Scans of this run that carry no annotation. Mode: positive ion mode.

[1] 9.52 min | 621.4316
strong (>30%): 618.7449 619.0812 619.3643 619.4058 619.4326
medium (5-30%): 81.0305 117.0909 247.8348 267.1782 307.1804 380.2454 389.2437 438.2873 447.2916 466.8025 554.3949 617.9159 619.7531

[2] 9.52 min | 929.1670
strong (>30%): 447.2909 505.3330 929.1725
medium (5-30%): 99.0797 117.0896 186.1236 226.9473 233.1736 389.2497 561.3502 563.3827 621.4175 679.4619 737.4945 795.5410 853.5853 909.6030 927.6558

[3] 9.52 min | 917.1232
strong (>30%): 917.1230
medium (5-30%): 117.0908 158.9666 226.9510 233.1754 247.9337 273.1869 321.9248 453.9514 505.3377 677.9739 679.4695 737.4907 789.9806 894.1348 894.6202 914.6526 915.6158

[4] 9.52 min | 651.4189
strong (>30%): 337.1035 628.7626 629.0971 629.4282
medium (5-30%): 226.9536 338.1082 628.0905 628.4266 629.7627 630.1479 648.3986 648.4351 648.7610 649.4431 649.4871
weak (<5%): 362.9239 628.0274 630.0985

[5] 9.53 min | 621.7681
strong (>30%): 505.3294 618.7482 619.0778 619.3658 619.4169
medium (5-30%): 81.0310 117.0906 228.8190 267.1830 305.8758 380.2511 389.2498 409.2665 447.2926 467.3045 496.3286 563.3844 619.7491

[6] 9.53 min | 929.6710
strong (>30%): 929.6707
medium (5-30%): 87.0433 117.0898 226.9502 362.9277 389.2484 447.2953 505.3328 563.3768 564.3865 621.4253 679.4597 680.4565 737.5081 795.5515 853.5729 901.6062 911.6203

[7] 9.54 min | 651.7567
strong (>30%): 337.1041 628.7663 629.0938 629.4297
medium (5-30%): 226.9458 338.1062 628.4412 628.6404 629.1570 629.7659 630.0912 648.0968 648.4410 649.4471 649.4896
weak (<5%): 447.9031 628.0822 649.5454

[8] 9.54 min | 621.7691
strong (>30%): 247.8303 618.7496 619.0826 619.3715 619.4228
medium (5-30%): 117.0899 186.1226 228.8164 244.1686 267.1776 273.1851 305.8748 331.2422 380.7515 438.2831 447.2969 467.3064 619.7484

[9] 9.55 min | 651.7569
strong (>30%): 337.1046 628.7612 629.0964 629.4318
medium (5-30%): 158.9642 226.9537 338.1078 628.4274 629.7606 630.1004 648.4363 649.4387
weak (<5%): 218.9173 386.3057 596.2340 628.0825 648.1088 648.9700

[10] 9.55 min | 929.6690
strong (>30%): 737.5020 929.6713
medium (5-30%): 175.1391 226.9520 331.2044 389.2512 447.2887 505.3379 563.3693 564.3852 621.4052 679.4583 738.5089 792.5964 793.6025 795.5455 796.5509 912.6245

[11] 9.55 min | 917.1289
strong (>30%): 917.1228
medium (5-30%): 117.0922 157.1241 175.1293 215.1464 247.9303 273.1888 447.2914 563.3888 565.9586 621.4269 677.9839 679.4593 789.9964 795.5484 894.1274 914.6442 915.6148

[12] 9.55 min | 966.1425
strong (>30%): 931.6464 932.1519 932.6542
medium (5-30%): 158.9634 226.9519 362.9268 930.6349 931.1460 932.0643 933.1584 933.6667 934.1564 961.6787
weak (<5%): 430.9160 730.5578 901.5969 931.4871 966.1379

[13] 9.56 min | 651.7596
strong (>30%): 337.1032 628.7619 629.0959 629.4305 629.7652
medium (5-30%): 226.9510 338.1078 629.0380 630.0977 648.1161 648.3645 648.4443 648.7732 649.4267 649.4557
weak (<5%): 337.0610 362.9280 649.3093

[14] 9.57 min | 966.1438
strong (>30%): 931.6454 932.1517 932.6489 933.1563
medium (5-30%): 158.9634 226.9529 337.1027 931.1318 933.6627 966.1495
weak (<5%): 101.0697 218.9230 338.1043 365.0976 498.8941 794.5994 930.6140 931.5132

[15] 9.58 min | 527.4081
strong (>30%): 226.9509 527.4106
medium (5-30%): 90.9761 102.1289 158.9646 184.8887 215.1069 243.1314 320.8569 390.9771 474.4543 522.1547 524.1343 524.3281 524.8307 525.2853 525.3711 525.8528

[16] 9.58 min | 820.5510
strong (>30%): 820.5562
medium (5-30%): 226.9511 488.8741 764.8680 765.5239 768.5272 798.0542 798.5413 811.9741 818.0729 818.5831
weak (<5%): 101.0729 447.8983 577.0526 764.9049 785.5043 797.5477 816.5742

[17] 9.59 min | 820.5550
strong (>30%): 820.5561
medium (5-30%): 226.9513 797.5544 817.5706 818.0821 818.5893
weak (<5%): 133.0051 362.9255 459.3113 685.4573 768.5211 777.0272 792.5498 794.0193 798.5709 816.5413 817.0756 817.6583

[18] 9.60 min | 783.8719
strong (>30%): 783.8739
medium (5-30%): 101.0706 226.9487 438.2855 762.5135 781.5499 781.8781
weak (<5%): 87.0445 124.0867 200.1209 525.3459 612.4050 764.8838 767.5370 780.5220 781.2071 781.6112 782.2267

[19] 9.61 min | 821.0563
strong (>30%): 821.0583
medium (5-30%): 157.1222 226.9505 235.1587 764.1836 764.5394 797.5726 798.0432 798.5723 818.0717 818.5830 819.0919
weak (<5%): 101.0723 362.9246 460.8672 768.5262 769.0574 817.2713

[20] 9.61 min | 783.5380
strong (>30%): 783.5363
medium (5-30%): 226.9484 764.8622 781.5284
weak (<5%): 87.0430 124.0874 203.1286 325.2101 342.2140 447.9072 764.1872 765.1812 767.8520 779.5382 780.5173 780.5673 781.2417 781.8936

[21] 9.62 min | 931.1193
strong (>30%): 931.1214
medium (5-30%): 226.9519 792.6015 793.5922 901.5992 907.6220 908.1163 928.1479 928.6464 929.1575
weak (<5%): 87.0438 621.4313 679.4604 737.4971 908.6112 927.6437 927.6779 928.7167

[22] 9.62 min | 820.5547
strong (>30%): 820.5565
medium (5-30%): 226.9497 764.5235 797.5495 816.5646 817.6214 818.0725 818.5446 818.5846
weak (<5%): 90.9729 206.1345 242.9214 243.9365 776.5374 791.5394 799.0588 803.2426 817.5821

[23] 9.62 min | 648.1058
strong (>30%): 337.1044 628.7642 629.0955 648.1042
medium (5-30%): 90.9803 226.9463 233.0788 338.1086 361.2355 628.0843 629.4318 629.7658 645.4528 646.4316 646.4605
weak (<5%): 335.1997 430.9156 503.3199

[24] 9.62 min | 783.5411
strong (>30%): 783.5388
medium (5-30%): 87.0427 124.0864 764.1905 764.5138 781.5508 781.8678
weak (<5%): 158.9630 305.1964 583.8983 778.6268 779.5207 779.5724 780.5431 781.1973 781.4115 781.4582 781.6221

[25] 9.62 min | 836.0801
strong (>30%): 836.0785
medium (5-30%): 99.0805 117.0929 226.9513 244.1683 362.9276 430.2939 430.9082 525.8591 554.3755 612.9307 621.4104 783.5375 783.8769 833.5886 833.6452 834.5671
weak (<5%): 215.1624

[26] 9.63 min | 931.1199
strong (>30%): 931.1243
medium (5-30%): 792.6010 793.6036 907.6245 908.1153 928.1434 928.6398 929.1560
weak (<5%): 81.0284 117.0908 226.9498 505.3347 679.4619 737.5020 794.5947 878.5979 908.6215 927.6172

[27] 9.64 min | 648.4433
strong (>30%): 337.1056 629.0914 648.4445
medium (5-30%): 226.9498 628.4246 628.7605 629.4291 629.7650 645.4289 645.4627 646.4449 646.9162
weak (<5%): 107.9665 164.9276 233.0753 267.1811 338.1056 629.8272

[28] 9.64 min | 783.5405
strong (>30%): 783.5331
medium (5-30%): 87.0447 781.5327 781.9000
weak (<5%): 244.1714 247.8380 362.9309 447.3019 505.3455 603.3923 679.4745 714.5137 724.8177 763.0053 764.2025 780.5029 781.4423 781.4878

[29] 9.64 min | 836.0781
strong (>30%): 836.0791
medium (5-30%): 99.0816 158.9636 226.9495 267.1818 286.8556 362.9222 430.9078 467.3057 496.8376 498.8960 503.3247 555.3677 566.8835 783.5331 783.8616 833.6091 833.8229

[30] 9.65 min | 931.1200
strong (>30%): 931.1224
medium (5-30%): 792.6002 793.6008 908.1207 928.1393 928.6484 929.1643
weak (<5%): 87.0448 226.9498 792.5468 794.6010 901.6012 902.1179 907.6096 908.6208 909.1176 927.6113 927.6881

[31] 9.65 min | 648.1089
strong (>30%): 337.1053 648.1086
medium (5-30%): 628.7579 629.0925 646.4275
weak (<5%): 117.0927 235.2020 247.8297 252.8739 305.8851 338.1123 505.3374 582.8772 629.4202 641.1073 642.1309 645.4514 646.2978

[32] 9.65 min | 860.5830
strong (>30%): 792.5957 793.5981
medium (5-30%): 158.9620 226.9509 792.4788 793.5421 794.6073 841.5786 841.9237 842.2479 857.5686 858.5699 859.0667 860.5799
weak (<5%): 87.0431 194.1499 814.5693 842.5819

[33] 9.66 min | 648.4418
strong (>30%): 648.4427
medium (5-30%): 337.1035 628.7662 629.0968 646.4298
weak (<5%): 99.0810 117.0927 157.1213 226.9470 247.8266 267.1757 306.2021 628.0937 629.4473 645.4476 645.4932 646.7492 646.9255

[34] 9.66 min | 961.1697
strong (>30%): 961.1696
medium (5-30%): 930.6170 931.1151 931.6288 932.1360 958.6736 959.6572
weak (<5%): 218.9274 226.9504 352.9013 488.8854 679.4659 792.5914 907.6269 957.3248 958.1718 958.2166 959.1807

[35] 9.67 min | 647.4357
strong (>30%): 337.1046 647.4333
medium (5-30%): 99.0815 226.9503 267.1739 325.2183 361.2386 389.2415 447.2966 505.3508 582.3906 611.8823 628.7690 629.0931 629.4285 645.4254 645.4569 645.5100

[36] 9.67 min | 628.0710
strong (>30%): 317.1710 625.4970 628.0742
medium (5-30%): 90.9750 226.9488 247.8274 267.1780 318.1808 505.3351 525.3429 612.7424 626.5026
weak (<5%): 87.0425 254.9272 345.2024 447.2865 480.3272 621.4310

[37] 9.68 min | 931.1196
strong (>30%): 931.1231
medium (5-30%): 907.6207 908.1134 928.1490 928.6452 929.1509
weak (<5%): 81.0357 87.0453 158.9645 226.9493 362.9267 792.6038 793.6024 878.5955 908.6233 909.1091 927.6465 929.3743

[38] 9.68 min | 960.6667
strong (>30%): 960.6642
medium (5-30%): 930.6214 931.1221 931.6387 932.1313
weak (<5%): 115.0762 226.9488 337.1057 352.8967 447.8957 564.3820 621.4219 874.0794 932.6389 956.9882 957.6805 958.1744 958.6861

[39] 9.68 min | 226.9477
strong (>30%): 90.9764 158.9634
weak (<5%): 90.9545 108.9926 109.0999 117.9779 142.1612 144.0993 160.9720 168.1462 184.1672 185.1037 226.9470

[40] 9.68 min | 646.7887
strong (>30%): 117.0913 175.1323 186.1238 215.1357 226.9482 247.8281 287.1904 313.2037 337.1076 389.2453 438.2860 447.2975
medium (5-30%): 184.8855 331.2058 351.2277 496.3302 554.3687 628.4031

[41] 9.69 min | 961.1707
strong (>30%): 961.1677
medium (5-30%): 930.6232 931.1257 959.6536
weak (<5%): 226.9538 679.4600 795.5339 853.5877 931.6468 932.1403 932.6451 957.6457 957.6944 958.0112 958.1768 958.6990 959.1537 959.2015

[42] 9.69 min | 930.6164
strong (>30%): 930.6198
medium (5-30%): 907.6164 908.1208 908.6182 928.1443 928.6459
weak (<5%): 87.0434 226.9496 255.1568 793.6003 875.3644 878.6041 879.0986 881.5721 884.6295 885.1134 909.1207 927.6343

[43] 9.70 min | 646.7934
strong (>30%): 325.2149 337.1044 429.2861 621.4129
medium (5-30%): 115.0748 117.0867 175.1318 186.1263 233.1711 255.1659 313.1941 361.2322 371.2448 447.2925 467.3193 505.3272 525.3375 563.3829

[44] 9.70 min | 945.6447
strong (>30%): 945.6407
medium (5-30%): 922.6473 923.6411 943.1758 943.6824
weak (<5%): 101.0990 158.9611 175.1385 215.1464 216.9220 337.1001 365.1301 506.3448 601.2856 791.9689 796.5421 923.1554 937.6095

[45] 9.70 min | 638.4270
strong (>30%): 226.9486 638.4271
medium (5-30%): 90.9779 158.9653 175.1251 215.1459 273.1861 283.2600 325.2019 337.1020 362.9153 371.2435 437.2758 438.2926 467.3159 554.3699 635.3971 635.5228

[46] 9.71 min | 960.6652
strong (>30%): 960.6661
medium (5-30%): 930.6210 958.6950
weak (<5%): 158.9637 337.1025 352.8012 447.3014 621.4192 795.5445 931.1195 931.6448 932.1312 957.1669 957.6620 957.9941 958.1868 958.3094 958.4149

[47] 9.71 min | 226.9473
strong (>30%): 90.9764 158.9638
weak (<5%): 91.9801 97.1020 142.1572 144.1027 167.1796 184.2071 185.1048

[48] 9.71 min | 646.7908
strong (>30%): 81.0304 99.0799 117.0918 175.1360 247.8341 286.8582 305.8730 331.2068 337.1038 380.2416 389.2448 447.2903 467.3044 503.3167 505.3377 563.3715 622.4255 644.5144

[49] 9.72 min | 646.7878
strong (>30%): 101.0708 117.0918 186.1244 244.1674 273.1867 286.8528 306.2052 337.1057 447.2894 621.4207 646.7961
medium (5-30%): 175.1320 247.8264 248.1674 313.1986 325.2155 438.2782 641.1088

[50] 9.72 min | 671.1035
strong (>30%): 648.1084 648.4400 648.7772
medium (5-30%): 226.9514 385.2371 387.2399 389.2357 647.7758 649.1114 649.4478 667.4445 667.7835 668.1124 668.4674 669.4363 669.5006
weak (<5%): 386.2350 621.4205

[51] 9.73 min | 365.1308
strong (>30%): 365.1349
medium (5-30%): 90.9772 158.9640 226.9502
weak (<5%): 110.9747 112.8774 129.9843 148.0027 184.8956 197.9816 227.9377 227.9593 235.1318 252.8746 362.2413 363.1866 363.2395 363.2800

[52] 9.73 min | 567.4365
strong (>30%): 226.9505 283.1669 362.9256 430.9116 567.4368
medium (5-30%): 90.9766 158.9613 159.9670 226.9986 327.3328 337.1081 535.4923 564.3804 564.5930 564.7184 565.0342 565.3940 565.5654

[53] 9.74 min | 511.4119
strong (>30%): 511.4131
medium (5-30%): 227.1388
weak (<5%): 90.9772 101.0681 161.8308 163.9034 175.9480 216.9211 226.9520 228.1424 238.2558 242.9232 256.2691 307.2685 327.3553 445.1225 509.2371 509.3224

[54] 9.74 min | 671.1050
strong (>30%): 648.1093 648.4431 648.7776 649.1085
medium (5-30%): 101.0709 226.9489 362.9307 647.7701 648.3666 649.4458 667.4496 669.4333 669.5263
weak (<5%): 336.9320 359.2201 647.4271 668.5436 668.6317

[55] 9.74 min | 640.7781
strong (>30%): 638.0882 638.4291 638.7598
medium (5-30%): 81.0321 117.0893 244.1638 247.8294 305.8748 313.1958 351.2249 389.2467 409.7679 447.2861 467.3112 636.9389 637.1829 637.6920 639.1007

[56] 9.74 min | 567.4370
strong (>30%): 158.9649 226.9510 294.9346 362.9277 430.9136 567.4393
medium (5-30%): 76.0311 90.9754 107.9690 282.2833 283.1669 284.1740 310.3181 543.6995 564.4206 564.6071 565.0638 565.3334

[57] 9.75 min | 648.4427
strong (>30%): 648.4431
weak (<5%): 99.0801 117.0909 186.1230 215.1478 247.8283 267.1757 273.1912 305.8722 325.2180 329.1907 337.1049 447.2978 467.3140 505.3354 563.3777 621.4120 646.4493

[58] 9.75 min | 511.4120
strong (>30%): 511.4122
medium (5-30%): 509.2560
weak (<5%): 90.9756 173.1331 212.1276 226.9493 227.1356 239.1533 308.9544 310.8288 337.1009 342.9208 362.9236 429.4025 442.9549 469.3046 508.8357 509.3233

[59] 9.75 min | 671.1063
strong (>30%): 648.1083 648.4436 648.7776
medium (5-30%): 647.4363 649.1132 649.4497 669.4337 669.5143
weak (<5%): 101.0706 362.9189 385.2305 389.2201 602.5067 603.5051 647.6686 647.7773 649.7780 667.7906

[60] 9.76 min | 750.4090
strong (>30%): 709.3816 710.3793 711.3787
medium (5-30%): 216.9220 226.9517 693.3443 695.3552 712.3718 747.4886
weak (<5%): 101.0714 158.9639 219.0889 337.1093 482.3617 694.3667 711.3128 712.3275 748.5013

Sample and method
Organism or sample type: Homo sapiens
Acquired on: maXis
Material: feces
Data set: Danone fermentation study
